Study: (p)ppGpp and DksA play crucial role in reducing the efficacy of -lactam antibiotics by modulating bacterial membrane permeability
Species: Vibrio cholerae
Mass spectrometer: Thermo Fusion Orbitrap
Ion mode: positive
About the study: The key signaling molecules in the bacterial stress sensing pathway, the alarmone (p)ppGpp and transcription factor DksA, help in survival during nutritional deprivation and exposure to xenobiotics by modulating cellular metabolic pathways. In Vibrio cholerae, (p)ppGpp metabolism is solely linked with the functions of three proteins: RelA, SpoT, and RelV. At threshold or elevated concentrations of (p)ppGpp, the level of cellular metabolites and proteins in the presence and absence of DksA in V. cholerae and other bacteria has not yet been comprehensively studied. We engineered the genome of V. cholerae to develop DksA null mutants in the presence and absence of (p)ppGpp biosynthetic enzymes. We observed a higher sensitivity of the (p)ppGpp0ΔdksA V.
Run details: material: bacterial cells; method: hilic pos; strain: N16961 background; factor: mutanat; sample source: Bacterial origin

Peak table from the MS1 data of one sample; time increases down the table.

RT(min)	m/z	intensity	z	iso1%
6.20	285.1194	5.2e4	-	-
6.20	219.0976	4.5e4	-	-
6.20	336.1402	4.1e4	-	-
6.20	337.0408	2.4e4	-	-
6.20	522.0726	2.3e4	-	-
6.20	621.8417	2.1e4	2	53
6.20	331.0450	2.1e4	-	-
6.20	246.9171	1.8e4	-	-
6.20	362.9991	1.5e4	-	-
6.20	303.1486	1.5e4	-	-
6.20	210.9768	1.3e4	-	-
6.20	132.0656	1.3e4	-	-
6.20	339.0701	1.2e4	-	-
6.20	390.9706	1.2e4	-	-
6.20	444.0317	1.1e4	-	-
6.20	616.0457	1.0e4	-	-
6.20	403.0403	8.8e3	-	-
6.20	423.9821	7.8e3	-	-
6.20	198.1237	6.9e3	-	-
6.20	887.1264	6.9e3	-	-
6.23	306.9382	5.9e4	-	-
6.23	270.1812	5.7e4	-	-
6.23	268.9823	5.7e4	-	-
6.23	150.1125	4.5e4	-	-
6.23	231.0264	4.0e4	-	-
6.23	377.1304	3.8e4	-	-
6.23	213.0159	3.8e4	-	-
6.23	248.9327	3.7e4	-	-
6.23	97.0285	3.1e4	-	-
6.23	186.0761	2.7e4	-	-
6.23	387.0103	2.6e4	-	-
6.23	290.9642	2.5e4	-	-
6.23	478.9518	2.1e4	-	-
6.23	253.0083	2.0e4	-	-
6.23	640.0453	2.0e4	-	-
6.23	415.0863	1.7e4	-	-
6.23	232.9588	1.7e4	-	-
6.23	536.9574	1.5e4	-	-
6.23	112.8958	1.5e4	-	-
6.23	370.0524	1.2e4	-	-
6.23	138.0550	1.2e4	-	-
6.23	332.0852	1.2e4	-	-
6.23	297.0484	1.1e4	-	-
6.23	195.0054	1.1e4	-	-
6.23	230.9432	8.5e3	-	-
6.23	367.2382	8.4e3	-	-
6.23	141.1135	6.7e3	-	-
6.26	292.1139	5.7e4	-	-
6.26	360.0691	4.5e4	-	-
6.26	137.0458	3.7e4	-	-
6.26	324.0456	2.2e4	-	-
6.26	248.0530	1.9e4	-	-
6.26	203.1138	1.8e4	-	-
6.26	377.9754	1.7e4	-	-
6.26	87.0442	1.5e4	-	-
6.26	508.9626	1.2e4	-	-
6.26	86.0602	1.2e4	-	-
6.26	220.0482	1.2e4	-	-
6.26	417.2458	1.1e4	-	-
6.26	248.0319	1.1e4	-	-
6.26	332.1818	1.0e4	-	-
6.26	275.1602	7.1e3	-	-
6.26	176.8754	7.1e3	-	-
6.26	203.0856	6.0e3	-	-
6.26	345.0708	5.8e3	-	-
6.26	680.4802	5.3e3	-	-
6.29	362.0150	5.9e4	-	-
6.29	109.0285	5.4e4	-	-
6.29	244.1292	5.0e4	-	-
6.29	155.9743	4.2e4	-	-
6.29	197.0008	4.1e4	-	-
6.29	322.1246	3.8e4	-	-
6.29	203.1390	3.0e4	-	-
6.29	566.9681	2.4e4	-	-
6.29	116.0108	2.4e4	-	-
6.29	583.1676	2.1e4	-	-
6.29	470.3702	2.1e4	-	-
6.29	529.0122	1.9e4	-	-
6.29	148.0427	1.6e4	-	-
6.29	403.2301	1.5e4	-	-
6.29	562.0934	1.5e4	-	-
6.29	346.0411	1.4e4	-	-
6.29	408.0902	1.2e4	-	-
6.29	101.0710	1.0e4	-	-
6.29	169.0972	8.0e3	-	-
6.29	139.1482	7.6e3	-	-
6.29	222.1125	6.6e3	-	-
6.29	208.1332	5.8e3	-	-
6.29	634.9344	5.8e3	-	-
6.32	226.1550	6.5e4	-	-
6.32	106.0500	4.3e4	-	-
6.32	112.0506	4.3e4	-	-
6.32	258.1101	4.3e4	-	-
6.32	273.0370	3.7e4	-	-
6.32	320.9749	3.3e4	-	-
6.32	227.1390	2.8e4	-	-
6.32	402.0212	2.4e4	-	-
6.32	428.0718	2.4e4	-	-
6.32	329.0035	2.1e4	-	-
6.32	393.0906	1.9e4	-	-
